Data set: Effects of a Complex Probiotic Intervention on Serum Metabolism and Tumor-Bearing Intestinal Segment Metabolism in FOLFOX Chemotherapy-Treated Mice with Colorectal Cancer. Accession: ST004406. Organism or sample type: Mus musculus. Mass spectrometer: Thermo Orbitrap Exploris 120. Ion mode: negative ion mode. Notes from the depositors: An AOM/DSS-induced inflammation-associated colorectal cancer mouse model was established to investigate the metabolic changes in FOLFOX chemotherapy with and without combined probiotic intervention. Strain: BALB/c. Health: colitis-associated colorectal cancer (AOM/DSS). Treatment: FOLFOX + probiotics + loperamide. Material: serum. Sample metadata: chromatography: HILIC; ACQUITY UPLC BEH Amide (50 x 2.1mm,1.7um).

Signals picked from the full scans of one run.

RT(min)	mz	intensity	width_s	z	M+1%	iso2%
0.94	358.006	1.5e5	5	-	-	-
0.94	390.954	1.4e5	7	-	-	-
0.94	157.123	1.4e5	14	-	-	-
0.94	167.020	1.4e5	5	-	-	-
0.94	490.983	1.4e5	8	-	-	-
0.94	515.027	1.3e5	4	-	-	-
0.94	1003.657	1.2e5	8	-	-	-
0.94	179.996	1.1e5	17	-	-	-
0.94	295.007	1.1e5	6	-	-	-
0.94	838.973	1.1e5	4	-	-	-
0.94	407.006	1.0e5	4	-	-	-
0.94	186.045	1.0e5	7	-	-	-
0.94	660.079	1.0e5	3	-	-	-
0.94	730.571	9.2e4	5	-	-	-
0.95	137.986	8.7e5	23	-	-	-
0.95	197.012	2.9e5	5	-	-	-
0.95	138.019	2.2e5	17	-	-	-
0.95	171.052	1.8e5	11	-	-	-
0.95	128.046	1.6e5	8	-	-	-
0.95	283.012	1.5e5	8	-	-	-
0.95	597.303	1.4e5	13	-	-	-
0.95	641.088	1.3e5	23	-	-	-
0.95	514.281	8.7e4	11	-	-	-
0.96	149.027	5.6e5	13	-	-	-
0.96	206.012	1.7e5	27	-	-	-
0.96	186.055	1.3e5	14	-	-	-
0.96	363.217	1.2e5	15	-	-	-
0.96	389.031	1.2e5	5	-	-	-
0.96	499.053	1.1e5	5	-	-	-
0.96	130.087	1.1e5	19	-	-	-
0.96	863.561	1.1e5	16	-	-	-
0.96	512.085	1.1e5	9	-	-	-
0.96	345.118	9.5e4	3	-	-	-
0.96	283.255	9.1e4	5	-	-	-
0.96	267.232	8.7e4	5	-	-	-
0.97	583.224	6.2e5	5	1	29	-
0.97	194.045	2.8e5	19	-	-	-
0.97	254.989	1.8e5	11	-	-	-
0.97	337.075	1.6e5	6	-	-	-
0.97	354.118	1.5e5	12	-	-	-
0.97	748.525	1.2e5	12	-	-	-
0.97	148.040	1.2e5	9	-	-	-
0.97	118.992	1.2e5	15	-	-	-
0.97	130.022	1.0e5	11	-	-	-
0.97	296.984	9.3e4	9	-	-	-
0.97	201.131	7.6e4	7	-	-	-
0.98	202.071	7.8e5	6	-	-	-
0.98	473.201	3.0e5	6	-	-	-
0.98	109.040	1.9e5	25	-	-	-
0.98	382.959	1.8e5	9	-	-	-
0.98	227.053	1.7e5	9	-	-	-
0.98	366.985	1.5e5	11	-	-	-
0.98	167.061	1.4e5	21	-	-	-
0.98	417.321	1.2e5	22	-	-	-
0.98	87.045	1.2e5	5	-	-	-
0.98	164.035	9.5e4	11	-	-	-
0.98	124.040	9.3e4	9	-	-	-
0.98	377.233	9.0e4	12	-	-	-
0.98	833.514	8.7e4	12	-	-	-
0.99	445.206	8.2e5	7	1	23	-
0.99	448.181	3.7e5	7	1	30	-
0.99	265.066	1.7e5	5	-	-	-
0.99	106.041	1.3e5	23	-	-	-
0.99	112.051	1.2e5	20	-	-	-
0.99	467.936	1.1e5	3	-	-	-
0.99	238.048	1.1e5	5	-	-	-
0.99	302.042	9.6e4	5	-	-	-
0.99	232.975	9.5e4	14	-	-	-
1.00	142.020	2.2e5	11	-	-	-
1.00	517.256	1.8e5	27	-	-	-
1.00	226.047	1.0e5	7	-	-	-
1.00	179.038	9.3e4	11	-	-	-
1.01	267.107	6.7e5	7	-	-	-
1.01	125.024	2.4e5	11	-	-	-
1.01	308.116	2.3e5	9	-	-	-
1.01	286.068	2.2e5	9	-	-	-
1.01	380.087	2.2e5	4	-	-	-
1.01	363.251	1.2e5	7	-	-	-
1.01	331.190	1.1e5	6	-	-	-
1.01	207.086	9.9e4	5	-	-	-
1.01	242.175	9.6e4	5	-	-	-
1.01	349.201	8.7e4	8	-	-	-
1.01	143.107	8.1e4	5	-	-	-
1.03	147.066	5.0e5	15	-	-	-
1.03	313.237	3.0e5	9	-	-	-
1.03	145.050	2.3e5	9	-	-	-
1.03	271.081	2.0e5	6	-	-	-
1.03	478.292	2.0e5	15	1	30	-
1.03	459.295	1.7e5	9	-	-	-
1.03	457.279	1.7e5	9	-	-	-
1.03	221.066	1.3e5	23	-	-	-
1.03	103.040	1.2e5	17	-	-	-
1.03	461.310	9.8e4	7	-	-	-
1.03	892.606	9.7e4	9	-	-	-
1.03	477.280	9.2e4	8	-	-	-
1.03	146.024	8.7e4	7	-	-	-
1.03	898.582	8.5e4	4	-	-	-
1.03	162.055	8.2e4	7	-	-	-
1.03	914.549	7.9e4	4	-	-	-
1.03	112.988	6.9e4	8	-	-	-
1.03	206.020	6.8e4	9	-	-	-
1.04	99.008	8.9e5	8	-	-	-
1.04	235.973	2.9e5	13	-	-	-
1.04	270.064	1.9e5	5	-	-	-
1.04	191.082	1.6e5	5	-	-	-
1.04	143.991	1.3e5	7	-	-	-
1.04	165.040	7.9e4	4	-	-	-
1.04	248.972	6.8e4	8	-	-	-
1.05	168.033	9.2e5	6	-	-	-
1.05	242.069	6.4e5	5	-	-	-
1.05	380.173	4.7e5	23	1	23	-
1.05	846.620	4.4e5	21	-	-	-
1.05	295.102	4.1e5	10	-	-	-
1.05	177.022	2.2e5	12	-	-	-
1.05	593.271	1.8e5	17	-	-	-
1.05	331.102	1.7e5	5	-	-	-
1.05	245.044	1.6e5	7	-	-	-
1.05	144.030	9.2e4	11	-	-	-
1.05	203.128	9.1e4	9	-	-	-
1.05	310.113	8.9e4	7	-	-	-
1.05	158.988	8.9e4	9	-	-	-
1.05	239.059	8.0e4	5	-	-	-
1.05	778.459	7.4e4	7	-	-	-
1.05	267.089	6.2e4	3	-	-	-
1.06	156.990	1.1e6	11	-	-	-
1.06	137.035	3.0e5	6	-	-	-
1.06	253.071	2.7e5	7	-	-	-
1.06	193.050	2.5e5	7	-	-	-
1.06	451.230	1.7e5	5	-	-	-
1.06	199.058	1.4e5	8	-	-	-
1.06	327.092	1.4e5	13	-	-	-
1.06	361.235	1.3e5	7	-	-	-
1.06	459.271	1.3e5	4	-	-	-
1.06	234.975	7.6e4	7	-	-	-
1.06	111.008	7.4e4	5	-	-	-
1.06	227.091	6.0e4	4	-	-	-
1.07	217.002	1.5e6	15	1	7	-
1.07	146.965	1.2e6	10	-	-	-
1.07	159.029	5.7e5	13	-	-	-
1.07	865.640	5.2e5	8	1	56	-
1.07	165.055	3.7e5	9	-	-	-
1.07	555.316	3.6e5	5	1	33	-
1.07	205.159	2.8e5	25	-	-	-
1.07	476.277	2.6e5	17	-	-	-
1.07	863.625	2.2e5	8	1	53	-
1.07	527.321	2.1e5	5	-	-	-
1.07	162.939	1.9e5	9	-	-	-
1.07	405.284	1.8e5	7	-	-	-
1.07	223.019	1.2e5	7	-	-	-
1.07	167.034	1.1e5	7	-	-	-
1.07	429.284	9.9e4	9	-	-	-
1.07	762.580	9.9e4	9	-	-	-
1.07	116.050	9.8e4	12	-	-	-
1.07	232.924	9.5e4	4	-	-	-
1.07	473.256	9.2e4	4	-	-	-
1.07	467.205	9.0e4	4	-	-	-
1.07	247.058	8.0e4	5	-	-	-
1.07	539.248	7.6e4	3	-	-	-
1.07	475.246	7.6e4	5	-	-	-
1.07	114.019	7.5e4	11	-	-	-
1.07	201.112	7.4e4	9	-	-	-
1.07	112.999	7.3e4	11	-	-	-
1.07	893.674	7.0e4	3	-	-	-
1.07	230.147	5.3e4	3	-	-	-
1.08	377.268	1.1e6	6	1	26	-
1.08	201.025	2.9e5	16	-	-	-
1.08	869.671	2.0e5	11	1	57	-
1.08	424.196	1.5e5	7	-	-	-
1.08	431.300	1.1e5	10	-	-	-
1.08	873.702	1.0e5	9	-	-	-
1.08	474.261	1.0e5	7	-	-	-
1.08	541.336	8.9e4	3	-	-	-
1.08	239.076	8.8e4	9	-	-	-
1.09	209.066	1.3e6	5	-	-	-
1.09	163.060	4.2e5	6	-	-	-
1.09	135.066	2.8e5	4	-	-	-
1.09	867.656	2.7e5	7	1	41	-
1.09	299.097	1.5e5	4	-	-	-
1.09	154.036	1.5e5	9	-	-	-
1.09	199.169	1.0e5	13	-	-	-
1.09	186.113	1.0e5	11	-	-	-
1.09	128.035	9.8e4	12	-	-	-
1.09	171.056	9.1e4	11	-	-	-
1.09	182.988	7.0e4	6	-	-	-
1.10	325.064	7.3e5	3	-	-	-
1.10	331.077	5.5e5	3	-	-	-
1.10	452.277	3.6e5	8	-	-	-
1.10	116.972	3.4e5	4	-	-	-
1.10	341.038	2.2e5	3	-	-	-
1.10	361.124	1.6e5	3	-	-	-
1.10	523.245	1.1e5	13	-	-	-
1.10	118.969	1.1e5	4	-	-	-
1.10	421.162	1.1e5	5	-	-	-
1.10	262.024	9.7e4	3	-	-	-
1.10	341.268	9.4e4	7	-	-	-
1.10	192.051	6.2e4	5	-	-	-
1.11	236.092	1.3e6	7	1	15	-
1.11	303.082	9.6e5	3	-	-	-
1.11	111.019	7.4e5	3	-	-	-
1.11	179.988	4.3e5	45	-	-	-
1.11	135.920	3.4e5	4	-	-	-
1.11	301.020	3.1e5	3	-	-	-
1.11	487.130	3.1e5	3	-	-	-
1.11	427.185	2.7e5	4	-	-	-
1.11	223.081	2.6e5	4	-	-	-
1.11	188.034	1.8e5	16	-	-	-
1.11	316.993	1.6e5	3	-	-	-
1.11	218.025	1.5e5	3	-	-	-
1.11	443.159	1.5e5	3	-	-	-
1.11	339.253	1.1e5	7	-	-	-
1.11	613.296	1.1e5	3	-	-	-
1.11	114.936	8.2e4	3	-	-	-
1.12	119.946	1.1e6	5	-	-	-
1.12	361.201	7.4e5	9	1	24	-
1.12	200.056	5.0e5	5	-	-	-
1.12	121.944	3.0e5	5	-	-	-
1.12	237.123	2.7e5	16	-	-	-
1.12	290.142	2.6e5	21	-	-	-
1.12	850.487	2.3e5	4	1	42	54
1.12	110.024	1.9e5	4	-	-	-
1.12	209.948	1.9e5	6	-	-	-
1.12	605.270	1.8e5	3	-	-	-
1.12	300.747	1.8e5	3	-	-	-
1.12	125.899	1.8e5	28	-	-	-
1.12	228.993	1.7e5	17	-	-	-
1.12	367.044	1.7e5	3	-	-	-
1.12	150.886	1.6e5	4	-	-	-
1.12	192.958	1.6e5	4	-	-	-
1.12	870.622	1.4e5	17	1	55	-
1.12	198.017	1.3e5	9	-	-	-
1.12	329.151	1.1e5	9	-	-	-
1.12	244.058	1.1e5	4	-	-	-
1.12	213.027	1.0e5	4	-	-	-
1.12	533.251	9.8e4	4	-	-	-
1.12	898.539	9.6e4	7	-	-	-
1.12	284.774	9.6e4	3	-	-	-
1.12	872.640	9.1e4	5	-	-	-
1.12	433.226	8.6e4	5	-	-	-
1.12	485.090	8.4e4	3	-	-	-
1.12	541.255	7.8e4	11	-	-	-
1.12	552.308	6.2e4	5	-	-	-
1.14	792.529	2.0e6	6	1	48	-
1.14	820.560	1.8e6	6	1	51	46
1.14	405.204	1.4e6	18	1	25	33
1.14	134.894	1.3e6	11	-	-	-
1.14	199.037	1.3e6	5	1	7	35
1.14	214.020	8.5e5	9	-	-	-
1.14	226.011	5.3e5	13	-	-	-
1.14	226.996	5.0e5	13	-	-	-
1.14	123.902	4.7e5	7	-	-	-
1.14	222.025	4.1e5	5	-	-	-
1.14	136.891	3.6e5	13	-	-	-
1.14	183.006	3.6e5	9	-	-	-
1.14	427.260	3.2e5	5	1	30	-
1.14	403.188	3.1e5	9	-	-	-
1.14	844.559	3.0e5	7	-	-	-
1.14	840.529	2.2e5	6	1	32	54
1.14	229.011	2.0e5	38	-	-	-
1.14	878.515	1.8e5	4	1	51	69
1.14	152.883	1.8e5	4	-	-	-
1.14	168.857	1.7e5	4	-	-	-
1.14	866.461	1.6e5	3	-	-	-
1.14	868.459	1.5e5	3	-	-	-
1.14	166.860	1.4e5	3	-	-	-
1.14	894.493	1.4e5	3	-	-	-
1.14	135.894	1.4e5	10	-	-	-
1.14	277.058	1.3e5	4	-	-	-
1.14	182.834	1.3e5	3	-	-	-
1.14	242.789	1.3e5	3	-	-	-
1.14	377.207	1.3e5	15	-	-	-
1.14	738.539	1.1e5	5	-	-	-
1.14	171.888	1.1e5	3	-	-	-
1.14	318.137	9.9e4	8	-	-	-
1.14	233.024	9.3e4	4	-	-	-
1.14	398.103	8.4e4	3	-	-	-
1.14	453.280	7.1e4	7	-	-	-
1.15	284.088	1.8e6	5	1	12	-
1.15	110.899	1.6e6	10	-	-	-
1.15	320.064	1.4e6	5	1	10	31
1.15	794.538	1.0e6	7	1	44	32
1.15	413.245	6.2e5	11	1	26	29
1.15	816.529	4.3e5	6	1	51	-
1.15	818.542	3.2e5	8	-	-	-
1.15	231.027	3.0e5	13	-	-	-
1.15	112.896	2.7e5	5	-	-	-
1.15	146.866	2.2e5	9	-	-	-
1.15	144.869	2.0e5	11	-	-	-
1.15	532.285	2.0e5	5	-	-	-
1.15	212.032	1.8e5	13	-	-	-
1.15	200.032	1.4e5	18	-	-	-
1.15	164.839	1.3e5	10	-	-	-
1.15	241.011	1.3e5	5	-	-	-
1.15	851.655	1.2e5	5	-	-	-
1.15	739.535	1.2e5	5	-	-	-
1.15	142.998	1.1e5	7	-	-	-
1.15	182.929	1.1e5	3	-	-	-
1.15	337.068	9.6e4	6	-	-	-
1.15	160.024	9.4e4	6	-	-	-
1.15	171.041	9.2e4	5	-	-	-
1.15	259.021	8.7e4	4	-	-	-
1.15	868.558	8.4e4	3	-	-	-
1.15	806.544	7.9e4	3	-	-	-
1.16	257.077	4.2e5	5	-	-	-
1.16	253.018	1.9e5	5	-	-	-
1.16	768.528	1.6e5	7	-	-	-
1.16	162.842	1.4e5	8	-	-	-
1.16	157.061	1.2e5	29	-	-	-
1.16	244.095	1.1e5	3	-	-	-
1.16	819.612	1.1e5	4	-	-	-
1.16	508.339	1.0e5	8	-	-	-
1.16	397.176	8.7e4	5	-	-	-
1.17	214.029	6.3e4	3	-	-	-
1.19	389.209	1.0e5	13	-	-	-
1.20	356.098	1.7e5	5	-	-	-
1.20	392.074	1.3e5	5	-	-	-
1.21	245.077	4.0e5	5	-	-	-
1.21	308.073	3.9e5	6	-	-	-
1.21	334.082	1.8e5	7	-	-	-
1.21	551.327	1.7e5	19	-	-	-
1.21	208.985	1.6e5	13	-	-	-
1.21	97.965	1.5e5	13	-	-	-
1.21	1017.674	1.5e5	26	-	-	-
1.21	208.934	1.4e5	9	-	-	-
1.21	839.662	1.3e5	23	-	-	-
1.21	198.954	1.2e5	7	-	-	-
1.21	461.989	1.2e5	10	-	-	-
1.21	515.325	1.2e5	9	-	-	-
1.21	445.985	9.3e4	4	-	-	-
1.22	140.975	9.1e5	31	-	-	-
1.22	195.975	7.6e5	31	-	-	-
1.22	148.028	3.5e5	7	-	-	-
1.22	785.666	2.6e5	29	-	-	-
1.22	926.342	2.4e5	29	-	-	-
1.22	800.005	2.1e5	29	-	-	-
1.22	927.674	2.0e5	27	-	-	-
1.22	355.983	2.0e5	15	-	-	-
1.22	328.483	1.9e5	13	-	-	-
1.22	870.676	1.9e5	29	-	-	-
1.22	781.007	1.8e5	7	-	-	-
1.22	303.979	1.7e5	18	-	-	-
1.22	640.330	1.7e5	27	-	-	-
1.22	657.998	1.6e5	27	-	-	-
1.22	642.993	1.6e5	24	-	-	-
1.22	246.980	1.5e5	46	-	-	-
1.22	840.330	1.5e5	12	3	191	-
1.22	818.338	1.5e5	4	-	-	-
1.22	150.025	1.4e5	4	-	-	-
1.22	248.979	1.4e5	16	-	-	-
1.22	819.004	1.3e5	16	-	-	-
1.22	588.659	1.3e5	17	-	-	-
1.22	870.011	1.2e5	6	-	-	-
1.22	929.670	1.2e5	7	-	-	-
1.22	876.668	1.1e5	5	-	-	-
1.22	846.016	1.0e5	5	-	-	-
1.22	875.666	9.9e4	16	-	-	-
1.24	836.673	6.5e5	25	1	28	-
1.24	694.665	5.5e5	30	1	19	-
1.24	695.330	5.3e5	30	-	-	-
1.24	979.344	5.1e5	30	-	-	-
1.24	783.003	4.0e5	30	-	-	-
1.24	498.989	3.5e5	15	-	-	-
1.24	873.338	3.5e5	30	1	42	-
1.24	197.972	3.5e5	31	-	-	-
1.24	693.333	3.3e5	31	-	-	-
1.24	801.337	2.5e5	31	-	-	-
1.24	329.481	2.4e5	25	-	-	-
1.24	462.988	2.4e5	20	-	-	-
1.24	1048.018	2.4e5	30	-	-	-
1.24	552.658	2.3e5	12	-	-	-
1.24	786.332	2.2e5	13	-	-	-
1.24	642.328	2.2e5	14	-	-	-
1.24	803.333	2.2e5	30	-	-	-
1.24	640.996	2.2e5	27	-	-	-
1.24	659.330	2.1e5	30	-	-	-
1.24	330.480	2.0e5	13	-	-	-
1.24	517.323	1.9e5	17	-	-	-
1.24	553.323	1.9e5	17	-	-	-
1.24	677.663	1.9e5	30	-	-	-
1.24	301.981	1.9e5	14	-	-	-
1.24	606.992	1.7e5	21	-	-	-
1.24	924.345	1.6e5	14	-	-	-
1.24	1049.682	1.6e5	5	-	-	-
1.24	643.659	1.6e5	7	-	-	-
1.24	697.993	1.5e5	29	-	-	-
1.24	942.760	1.4e5	28	-	-	-
1.24	553.989	1.4e5	11	-	-	-
1.24	639.665	1.4e5	11	-	-	-
1.24	622.663	1.4e5	11	-	-	-
1.24	1026.012	1.3e5	22	-	-	-
1.24	171.007	1.3e5	4	-	-	-
1.24	463.986	1.2e5	13	-	-	-
1.24	427.652	1.2e5	14	-	-	-
1.24	460.991	1.2e5	11	-	-	-
1.24	490.488	1.1e5	7	-	-	-
1.24	514.660	1.1e5	5	-	-	-
1.24	407.988	1.1e5	10	-	-	-
1.24	428.318	1.1e5	5	-	-	-
1.24	426.987	1.0e5	5	-	-	-
1.24	732.995	9.6e4	11	-	-	-
1.24	112.051	8.9e4	5	-	-	-
